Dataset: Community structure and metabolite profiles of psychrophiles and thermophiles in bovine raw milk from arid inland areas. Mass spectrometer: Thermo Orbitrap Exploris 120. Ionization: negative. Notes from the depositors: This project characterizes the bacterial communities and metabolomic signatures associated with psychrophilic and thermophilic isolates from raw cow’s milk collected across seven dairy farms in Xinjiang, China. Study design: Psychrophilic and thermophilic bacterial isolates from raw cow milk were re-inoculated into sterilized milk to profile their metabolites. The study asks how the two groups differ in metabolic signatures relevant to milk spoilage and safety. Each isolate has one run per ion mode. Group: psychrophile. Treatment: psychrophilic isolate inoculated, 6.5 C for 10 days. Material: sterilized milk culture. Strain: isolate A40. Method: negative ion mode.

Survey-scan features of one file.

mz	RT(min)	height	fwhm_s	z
349.242	6.78	8.3e4	3	-
835.619	6.79	2.0e5	14	-
533.230	6.79	1.3e5	13	-
579.145	6.79	1.2e5	11	-
327.292	6.79	1.2e5	8	-
727.668	6.79	9.4e4	3	-
927.609	6.79	1.5e5	1	1
869.650	6.79	1.1e5	2	-
112.986	6.79	1.1e5	16	-
446.225	6.80	2.0e5	15	-
856.610	6.80	2.0e5	23	-
604.428	6.80	1.7e5	1	-
661.377	6.80	1.6e5	14	-
689.478	6.80	1.5e5	18	-
569.369	6.80	1.5e5	13	-
922.705	6.80	1.3e5	4	-
843.598	6.80	1.1e5	3	-
724.613	6.80	1.0e5	3	-
688.498	6.80	9.0e4	4	-
600.523	6.80	2.0e5	15	-
824.581	6.80	1.7e5	13	-
381.339	6.80	1.6e5	25	-
771.394	6.80	1.4e5	6	-
141.924	6.80	1.2e5	7	-
638.290	6.80	1.1e5	3	-
539.077	6.80	1.0e5	6	-
721.246	6.80	1.0e5	2	-
771.527	6.80	8.8e4	3	-
356.326	6.81	1.7e5	18	-
768.557	6.81	1.5e5	6	-
833.668	6.81	1.4e5	13	-
455.210	6.81	1.3e5	6	-
746.510	6.81	1.1e5	4	-
353.307	6.81	1.5e5	6	-
850.603	6.81	1.0e5	2	-
545.330	6.81	1.0e5	3	-
740.527	6.81	9.8e4	6	-
272.972	6.81	8.7e4	1	-
557.463	6.82	1.8e5	3	-
688.568	6.82	1.6e5	18	-
875.670	6.82	1.5e5	11	-
855.599	6.82	1.3e5	15	-
583.407	6.82	1.9e5	1	-
616.537	6.82	1.1e5	5	-
849.552	6.82	1.0e5	4	-
713.494	6.83	1.1e5	2	-
701.616	6.83	1.9e5	23	-
846.683	6.83	1.9e5	14	-
817.581	6.83	1.8e5	14	-
391.253	6.83	1.7e5	10	-
700.417	6.83	1.7e5	12	-
542.351	6.83	1.5e5	6	-
520.180	6.83	1.2e5	8	-
527.319	6.83	1.0e5	4	-
218.853	6.83	9.9e4	2	-
733.505	6.84	2.0e5	32	-
855.663	6.84	1.9e5	14	-
277.167	6.84	1.8e5	2	-
247.084	6.84	1.7e5	1	-
472.242	6.84	1.7e5	38	-
779.568	6.84	1.7e5	11	-
770.579	6.84	1.6e5	24	-
339.141	6.84	1.6e5	2	-
581.372	6.84	1.5e5	6	-
763.405	6.84	1.5e5	3	-
630.391	6.84	1.4e5	7	-
731.489	6.84	1.4e5	9	-
116.072	6.84	1.4e5	6	-
410.248	6.84	1.1e5	3	-
533.317	6.84	1.1e5	5	-
339.201	6.84	1.1e5	4	-
786.576	6.84	1.0e5	3	-
239.130	6.84	9.6e4	3	-
621.276	6.84	9.3e4	3	-
943.571	6.84	9.4e4	3	-
213.096	6.85	1.5e5	2	-
826.564	6.85	1.3e5	8	-
887.694	6.85	1.3e5	4	-
585.333	6.85	1.2e5	2	-
739.517	6.85	1.2e5	3	-
764.585	6.85	1.2e5	2	-
807.594	6.86	1.8e5	13	-
798.576	6.86	1.6e5	7	-
699.983	6.86	1.6e5	11	-
739.979	6.86	1.5e5	6	-
821.561	6.86	1.4e5	4	-
756.596	6.86	1.3e5	2	-
708.530	6.86	1.2e5	3	-
674.517	6.86	1.2e5	8	-
722.510	6.86	1.1e5	3	-
688.533	6.86	9.9e4	6	-
349.242	6.86	9.6e4	4	-
750.541	6.86	1.9e5	32	-
689.516	6.86	1.8e5	15	-
990.771	6.86	1.1e5	2	-
735.482	6.86	1.0e5	2	-
959.744	6.87	1.4e5	5	-
877.511	6.87	1.4e5	10	-
917.715	6.88	1.5e5	6	-
470.215	6.88	1.3e5	8	-
368.978	6.88	1.2e5	13	-
569.876	6.88	1.1e5	6	-
835.533	6.88	1.0e5	3	-
730.542	6.88	1.7e5	16	-
726.511	6.88	1.5e5	8	-
477.327	6.88	1.4e5	2	-
674.400	6.88	1.1e5	2	-
900.736	6.88	1.1e5	3	-
604.397	6.88	1.1e5	4	-
718.535	6.89	1.4e5	14	-
649.475	6.89	1.3e5	14	-
132.868	6.89	1.3e5	2	-
771.102	6.89	1.2e5	4	-
690.514	6.89	1.1e5	13	-
951.517	6.89	1.0e5	3	-
137.892	6.89	1.0e5	3	-
638.290	6.89	1.6e5	5	-
757.579	6.89	1.5e5	5	-
614.396	6.89	1.4e5	12	-
649.092	6.89	1.2e5	2	-
419.052	6.89	9.4e4	3	-
741.484	6.89	9.4e4	3	-
712.613	6.89	1.1e5	5	-
771.527	6.89	1.1e5	2	-
160.936	6.89	1.0e5	4	-
759.519	6.89	9.7e4	1	-
172.959	6.89	8.7e4	3	-
735.482	6.90	1.4e5	7	-
700.171	6.90	1.2e5	6	-
868.647	6.90	1.8e5	21	-
705.473	6.90	1.6e5	14	-
710.472	6.90	1.1e5	3	-
740.986	6.91	1.8e5	17	-
605.481	6.91	1.2e5	3	-
683.508	6.91	1.1e5	2	-
524.335	6.91	1.7e5	10	-
863.566	6.91	1.4e5	11	-
746.509	6.91	1.2e5	5	-
410.248	6.91	1.2e5	2	-
582.884	6.92	1.6e5	13	-
887.566	6.92	1.4e5	15	-
745.643	6.92	1.3e5	13	-
391.253	6.92	1.3e5	4	-
849.553	6.92	1.2e5	2	-
651.498	6.92	1.1e5	3	-
576.433	6.92	1.7e5	3	-
776.555	6.92	1.5e5	4	-
371.224	6.92	1.5e5	3	-
294.180	6.92	1.5e5	30	-
677.507	6.92	1.3e5	6	-
467.449	6.92	1.2e5	2	-
132.924	6.92	1.1e5	5	-
725.516	6.93	1.7e5	4	-
395.260	6.93	2.0e5	1	-
742.623	6.93	1.5e5	2	-
763.405	6.93	1.4e5	6	-
313.276	6.94	1.7e5	3	-
327.113	6.94	1.6e5	11	-
213.965	6.94	1.3e5	5	-
638.290	6.94	1.8e5	5	-
649.092	6.94	1.5e5	6	-
903.594	6.94	1.5e5	14	1
687.464	6.94	1.4e5	2	-
822.372	6.94	1.3e5	3	-
213.187	6.94	1.2e5	2	-
931.617	6.94	1.2e5	3	-
455.231	6.94	1.0e5	2	-
834.525	6.95	2.1e5	21	-
862.556	6.95	2.0e5	21	-
739.477	6.95	1.7e5	17	-
462.100	6.95	1.6e5	15	-
311.260	6.95	1.6e5	7	-
814.481	6.95	1.5e5	1	-
542.351	6.95	1.5e5	4	-
614.396	6.95	1.3e5	3	-
582.144	6.95	1.3e5	2	-
719.529	6.95	1.0e5	2	-
583.121	6.96	1.9e5	2	-
710.169	6.97	1.9e5	15	-
487.402	6.97	1.8e5	16	-
763.544	6.97	1.2e5	1	-
426.202	6.97	1.1e5	4	-
453.230	6.97	1.8e5	1	-
508.353	6.97	1.5e5	10	-
731.488	6.97	1.4e5	4	-
630.391	6.98	1.6e5	5	-
759.522	6.98	1.4e5	3	-
575.112	6.98	1.3e5	3	-
100.961	6.98	9.8e4	4	-
807.631	6.98	1.8e5	10	-
877.715	6.98	1.6e5	18	-
674.399	6.98	1.1e5	4	-
327.160	6.98	1.1e5	1	-
877.511	6.99	2.1e5	11	-
698.633	6.99	1.4e5	6	-
560.438	6.99	1.4e5	3	-
823.585	6.99	1.4e5	2	-
467.449	6.99	1.3e5	3	-
585.300	6.99	1.5e5	9	-
795.598	6.99	1.4e5	3	-
